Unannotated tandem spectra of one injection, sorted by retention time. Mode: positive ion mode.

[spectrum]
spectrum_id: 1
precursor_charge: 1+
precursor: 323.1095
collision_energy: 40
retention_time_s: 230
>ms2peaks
323.1088,368
308.9002,675
300.9669,238
276.8739,395
258.8639,239
226.8919,134
225.0137,145
223.0587,121
219.8714,271
218.8684,999
208.9803,120
208.8836,367
200.8587,153
182.9668,116
146.0090,116
63.0011,95
51.9407,173

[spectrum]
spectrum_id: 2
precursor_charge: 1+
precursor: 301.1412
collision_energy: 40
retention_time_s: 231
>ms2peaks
291.0382,122
286.0477,182
273.0274,140
258.0511,264
230.0574,167
215.8808,202
215.8553,999
139.8720,116
131.1243,117
109.9313,122
107.0491,148
72.9378,128
70.0657,122
53.9281,104

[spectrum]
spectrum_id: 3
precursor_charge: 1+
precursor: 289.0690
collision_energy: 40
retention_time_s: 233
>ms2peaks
247.8736,166
174.0385,999
171.1379,848
127.0378,256
74.9534,146
57.0706,642

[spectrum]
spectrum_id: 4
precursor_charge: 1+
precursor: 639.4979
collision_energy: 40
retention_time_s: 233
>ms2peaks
639.4972,999
567.5167,191
510.0305,229
401.8576,196
300.9763,368
147.8511,213
103.8764,212
58.0846,195

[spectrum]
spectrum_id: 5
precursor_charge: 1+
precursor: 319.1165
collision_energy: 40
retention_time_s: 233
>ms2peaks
319.1163,999
275.1263,334
273.1104,95
223.0583,122
221.0194,626
219.0641,294
217.0482,108
215.9540,148
215.0321,50
205.0491,48
204.9882,250
188.0215,112
178.9721,151
172.9984,104
162.9408,69
162.0425,93
160.0265,171
158.0113,109
144.0319,158
143.9953,64
142.0161,296
131.0002,74
126.9928,51
119.9956,82
119.0113,48
116.9845,59
105.9799,52
86.0970,85

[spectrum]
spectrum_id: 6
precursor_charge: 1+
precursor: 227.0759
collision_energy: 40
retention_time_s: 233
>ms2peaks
219.9338,142
216.8212,71
216.7942,69
214.9309,47
213.9229,143
212.9644,29
211.9075,30
209.9282,59
203.9390,99
201.9228,489
196.9201,55
187.0438,73
186.9355,39
185.9281,45
185.0290,114
183.9122,999
181.9335,34
177.0553,29
169.9330,69
168.9248,52
167.9183,26
167.0701,100
144.9975,167
143.0018,24
130.9817,127
90.9766,33
84.0810,24
55.9351,371

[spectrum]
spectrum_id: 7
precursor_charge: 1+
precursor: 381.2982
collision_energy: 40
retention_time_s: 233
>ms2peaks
381.3011,508
300.9854,225
300.9457,237
214.9417,999
214.9161,291
165.0915,93
86.0975,101

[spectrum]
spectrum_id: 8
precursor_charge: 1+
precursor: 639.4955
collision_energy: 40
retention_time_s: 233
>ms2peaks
639.4948,999
575.3416,187
511.0297,156
300.9722,437
80.9380,145
67.8897,141

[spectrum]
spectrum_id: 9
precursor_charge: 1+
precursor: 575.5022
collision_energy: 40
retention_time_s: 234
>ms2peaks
575.4965,999
344.7278,197
300.9738,691
81.0704,312
73.0125,176
67.0550,479
53.0298,200

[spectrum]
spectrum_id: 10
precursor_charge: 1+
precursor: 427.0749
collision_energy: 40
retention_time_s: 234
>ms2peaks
427.0777,918
300.9729,847
261.0280,978
164.9290,541
158.9965,574
136.0617,999
131.8255,383
110.9756,395
86.1209,420

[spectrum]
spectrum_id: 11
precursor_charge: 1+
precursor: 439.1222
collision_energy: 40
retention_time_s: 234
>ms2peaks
439.1241,999
364.9207,110
354.7801,118
300.9774,246
277.0897,132
224.2084,114
188.1332,102

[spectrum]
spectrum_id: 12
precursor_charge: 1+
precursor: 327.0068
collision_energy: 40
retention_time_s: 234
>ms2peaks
300.9800,199
300.9411,195
237.0119,154
214.2518,999
86.0967,426
79.0956,92
71.9300,108
55.9351,134

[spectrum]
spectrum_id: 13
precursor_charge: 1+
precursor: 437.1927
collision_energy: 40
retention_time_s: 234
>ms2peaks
300.9485,260
214.1372,270
214.1110,999
133.9677,75

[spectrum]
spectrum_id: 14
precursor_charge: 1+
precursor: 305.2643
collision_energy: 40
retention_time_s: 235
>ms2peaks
263.9038,20
218.8684,50
215.9791,25
215.9447,37
179.0346,26
174.0386,999
174.0135,20
127.0391,79

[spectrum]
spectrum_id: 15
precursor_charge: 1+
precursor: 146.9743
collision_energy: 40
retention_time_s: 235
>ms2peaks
90.9482,963
78.3512,994
71.6484,961
57.4906,999

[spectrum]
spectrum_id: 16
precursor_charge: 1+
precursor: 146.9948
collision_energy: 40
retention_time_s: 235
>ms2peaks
90.9478,736
77.0259,685
66.6153,733
65.9555,605
62.3731,999

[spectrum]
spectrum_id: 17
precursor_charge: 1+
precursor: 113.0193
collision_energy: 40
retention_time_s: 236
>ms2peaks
101.1705,716
95.6698,782
62.3744,999

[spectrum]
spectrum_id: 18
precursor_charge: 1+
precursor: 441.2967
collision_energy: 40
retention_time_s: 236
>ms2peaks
441.2977,999
300.9601,298
214.2377,635
214.1979,590
214.1588,183
86.9628,122

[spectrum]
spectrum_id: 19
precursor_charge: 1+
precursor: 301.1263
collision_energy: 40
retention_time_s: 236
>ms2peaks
301.1298,999
286.0469,64
273.0287,66
258.0514,76
214.8586,302
214.8324,161
182.0920,37
140.8709,39
109.1489,31
74.0780,36

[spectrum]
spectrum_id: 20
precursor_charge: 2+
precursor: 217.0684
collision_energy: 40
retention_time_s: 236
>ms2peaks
221.5872,89
219.9347,76
217.0676,223
202.9637,302
201.9234,260
199.9438,128
188.9245,238
186.9695,122
183.9125,582
177.9559,266
176.9844,480
174.9876,74
173.9980,83
172.9909,137
170.9142,170
160.9169,95
159.9463,109
158.9743,999
140.9637,91
138.9947,261
132.9587,93
130.9790,290
114.9843,210
105.0337,123
102.9487,105
96.9382,75
90.9481,76
55.9352,116

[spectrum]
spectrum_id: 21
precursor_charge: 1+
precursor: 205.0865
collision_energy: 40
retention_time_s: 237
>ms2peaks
191.9720,32
190.9966,44
177.9571,27
146.0606,28
145.9670,22
108.0810,31
58.0659,999

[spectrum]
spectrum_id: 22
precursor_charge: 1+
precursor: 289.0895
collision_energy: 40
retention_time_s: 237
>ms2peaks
289.0900,999
216.7551,388
191.8822,68
174.0390,478
171.1382,370
93.0640,64
90.9773,110
72.9378,75
71.0504,56
57.0707,327
50.9436,63

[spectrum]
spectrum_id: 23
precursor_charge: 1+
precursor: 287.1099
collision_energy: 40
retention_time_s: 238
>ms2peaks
287.1090,999
261.8889,66
260.0516,51
242.0579,54
226.8944,63
208.8852,65
81.0339,67
70.0655,56
55.9350,82

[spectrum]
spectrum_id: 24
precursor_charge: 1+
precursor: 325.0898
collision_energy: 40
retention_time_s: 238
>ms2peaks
325.0903,999
305.0121,116
300.9620,169
234.7512,123
78.9551,104
78.9497,110

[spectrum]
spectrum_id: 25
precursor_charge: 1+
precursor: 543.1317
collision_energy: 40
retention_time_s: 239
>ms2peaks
543.1331,999
541.4834,220
432.9904,246
300.9828,769
300.9402,476
203.7852,265
129.0904,234

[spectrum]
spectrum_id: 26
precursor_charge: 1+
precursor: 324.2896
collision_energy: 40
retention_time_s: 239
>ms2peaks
309.9033,585
300.9497,999
267.1381,435
251.0723,347
219.8693,751
62.0607,422

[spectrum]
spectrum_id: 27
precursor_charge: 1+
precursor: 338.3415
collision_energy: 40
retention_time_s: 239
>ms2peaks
338.3427,999
300.9781,800
271.9927,635
172.0421,577
130.8621,527
107.8678,668
67.0548,761
65.9470,539
55.0550,584
53.9437,586

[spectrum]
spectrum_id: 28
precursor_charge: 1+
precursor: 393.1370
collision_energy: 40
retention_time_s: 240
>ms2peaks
393.1370,999
300.9515,56
219.0652,79
219.0396,222
189.8829,43
155.0153,39
140.1292,39

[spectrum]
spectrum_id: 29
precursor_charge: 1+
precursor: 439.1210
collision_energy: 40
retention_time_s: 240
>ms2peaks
439.1212,999
436.4217,109
300.9547,164
263.2509,98
216.9404,616
216.9147,152
94.0831,79
72.9450,79

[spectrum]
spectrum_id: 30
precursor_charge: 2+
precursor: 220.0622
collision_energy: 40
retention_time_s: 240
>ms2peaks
300.9794,217
220.0591,525
217.4133,721
202.8966,164
179.0016,305
177.9569,878
175.0876,374
174.9023,231
174.1129,201
162.9691,150
161.0823,218
159.9469,229
158.9747,314
158.0606,207
153.9556,561
136.9533,335
135.9456,999
133.0323,153
130.9789,193
118.9427,690
107.9509,146
102.9485,182
90.9482,313
74.9534,216
72.9380,233
72.0814,247
58.0659,855
55.9352,354

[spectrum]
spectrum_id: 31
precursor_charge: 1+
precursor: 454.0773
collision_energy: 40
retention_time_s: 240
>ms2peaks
378.0239,963
300.9562,999
247.9986,850
194.0387,453
183.9470,504
181.9650,518
127.9800,519
87.8653,504

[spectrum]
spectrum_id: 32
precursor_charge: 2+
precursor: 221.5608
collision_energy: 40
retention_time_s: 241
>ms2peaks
203.0821,38
193.1589,28
175.9767,28
175.1478,27
175.0868,159
174.9006,24
161.9604,27
160.0759,65
158.0603,91
157.0760,42
148.0758,61
132.0448,35
130.0654,62
121.0653,37
118.9424,22
111.0803,31
104.1073,123
90.9478,29
74.0606,48
72.9376,25
59.0691,26
58.0658,999

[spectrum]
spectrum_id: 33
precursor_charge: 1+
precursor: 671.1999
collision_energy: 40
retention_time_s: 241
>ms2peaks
340.6512,281
301.0167,303
300.9547,999
100.8859,271
78.1020,327

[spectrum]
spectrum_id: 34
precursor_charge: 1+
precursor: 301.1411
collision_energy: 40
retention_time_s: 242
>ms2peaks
291.0374,115
286.0480,182
273.0281,204
258.0529,187
240.1052,97
230.0585,103
215.8634,999

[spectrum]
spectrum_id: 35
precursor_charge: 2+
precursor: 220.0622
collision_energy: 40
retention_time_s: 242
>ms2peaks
300.9745,220
220.0608,924
217.9887,156
216.2994,938
202.8954,178
182.0341,180
179.0005,318
177.9567,999
175.0867,220
174.9005,159
162.9688,202
161.0813,200
159.9459,236
158.9742,230
153.9560,605
148.0759,153
136.9531,396
135.9454,874
118.9426,540
117.9346,177
107.9506,194
102.9482,194
98.9755,186
90.9481,282
72.9378,204
72.0812,184
58.0659,793
55.9352,311

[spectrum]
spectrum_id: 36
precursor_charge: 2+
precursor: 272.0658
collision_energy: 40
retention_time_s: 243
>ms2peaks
300.9489,174
272.0649,410
259.8724,256
258.9021,228
257.8777,154
253.9532,227
253.8801,150
248.9164,139
234.9004,153
233.8940,119
231.9317,128
230.9072,126
216.8911,408
215.9368,999
213.9229,397
203.8838,320
202.9119,349
200.0444,287
191.0395,340
188.8969,180
183.9120,286
182.0342,363
170.9963,152
98.9753,130
85.0289,124
62.3853,154
57.0341,142
55.9351,240

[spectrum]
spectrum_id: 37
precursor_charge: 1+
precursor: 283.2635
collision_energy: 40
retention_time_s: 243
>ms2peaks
153.0408,25
152.0565,999
135.0302,42

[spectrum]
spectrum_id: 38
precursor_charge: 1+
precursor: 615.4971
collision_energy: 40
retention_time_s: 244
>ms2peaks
615.4945,999
300.9805,193
300.9417,133
187.9881,132
105.8832,129

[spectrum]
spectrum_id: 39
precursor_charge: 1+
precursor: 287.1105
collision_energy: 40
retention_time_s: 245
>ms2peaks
287.1093,999
273.8887,100
263.9042,154
261.8907,97
229.8643,62
226.8966,78
217.0160,340
216.9894,217
100.0596,61
81.0343,87
70.0661,125
59.0715,52
55.9352,121

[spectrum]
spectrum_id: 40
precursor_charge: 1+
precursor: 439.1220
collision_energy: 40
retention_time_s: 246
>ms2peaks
439.1260,999
300.9845,209
300.9496,302
239.2165,132
201.9566,139
92.0656,131

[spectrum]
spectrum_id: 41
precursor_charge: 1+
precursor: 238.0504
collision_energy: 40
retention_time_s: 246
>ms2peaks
208.1170,335
207.9815,321
185.9408,502
183.9252,927
147.0641,438
135.9454,508
134.0089,334
132.0891,576
131.0861,404
87.0420,278
84.9602,677
55.9352,999

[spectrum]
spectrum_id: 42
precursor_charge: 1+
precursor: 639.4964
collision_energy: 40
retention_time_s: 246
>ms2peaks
639.4929,999
584.4025,165
560.8033,176
482.8459,183
300.9778,183
300.9480,190
196.0481,159
114.9316,154
62.9571,133
51.9123,142

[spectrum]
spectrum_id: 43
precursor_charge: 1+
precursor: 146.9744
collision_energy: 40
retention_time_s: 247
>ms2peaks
71.7417,604
67.1835,609
62.3778,999
51.4199,663

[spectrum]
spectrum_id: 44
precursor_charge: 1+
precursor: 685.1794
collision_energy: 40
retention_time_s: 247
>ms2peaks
435.2551,407
319.7848,355
300.9657,999
79.0636,389
50.9866,373

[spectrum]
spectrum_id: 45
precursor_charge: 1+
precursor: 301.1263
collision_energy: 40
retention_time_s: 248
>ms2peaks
286.0476,298
273.0298,246
258.0527,298
217.0077,999
55.9355,134

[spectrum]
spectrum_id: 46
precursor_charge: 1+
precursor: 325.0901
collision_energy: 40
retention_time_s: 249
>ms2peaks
325.0902,999
300.9803,109
300.9481,128
251.0679,96
216.8107,609
186.8974,70
100.8913,75

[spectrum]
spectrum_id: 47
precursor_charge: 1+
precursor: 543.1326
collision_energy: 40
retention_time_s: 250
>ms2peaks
543.1306,999
474.8443,239
462.2881,255
300.9653,485

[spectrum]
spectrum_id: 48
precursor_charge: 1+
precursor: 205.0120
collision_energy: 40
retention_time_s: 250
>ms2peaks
205.0134,38
190.9965,63
177.9572,24
146.0600,25
108.0811,33
58.0659,999

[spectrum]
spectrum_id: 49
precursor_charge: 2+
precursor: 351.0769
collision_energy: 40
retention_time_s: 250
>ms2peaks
555.4200,139
336.8943,140
308.8996,134
300.9609,287
284.4267,139
271.5946,147
256.0528,478
218.8691,181
217.4630,999
201.7430,154
103.1096,121
97.0288,240
62.3671,174
58.7902,113

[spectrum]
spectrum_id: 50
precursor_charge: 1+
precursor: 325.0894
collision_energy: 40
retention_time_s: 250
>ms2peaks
325.0903,999
300.9777,124
300.9474,100
233.0583,95
142.1370,71
56.9315,67

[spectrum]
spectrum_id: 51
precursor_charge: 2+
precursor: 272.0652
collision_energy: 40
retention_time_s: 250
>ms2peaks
300.9818,216
272.0661,364
259.8735,142
258.9016,363
257.8747,167
253.9529,317
234.9010,235
231.9317,130
230.9068,193
218.8687,167
216.8917,475
215.2530,298
215.2273,999
213.9229,360
205.8986,204
203.8841,292
202.9129,293
200.0448,182
191.0392,450
183.9120,203
182.0338,416
161.0289,154
158.9962,137
124.0391,149
98.9757,145
85.0288,128
62.3932,147
55.9351,254

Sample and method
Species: Triticum aestivum
MS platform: Thermo Q Exactive HF-X Orbitrap
Strain: Zhoumai 22
Method: positive polarity, C18
Extract: 80% methanol
Material: grain
Sample: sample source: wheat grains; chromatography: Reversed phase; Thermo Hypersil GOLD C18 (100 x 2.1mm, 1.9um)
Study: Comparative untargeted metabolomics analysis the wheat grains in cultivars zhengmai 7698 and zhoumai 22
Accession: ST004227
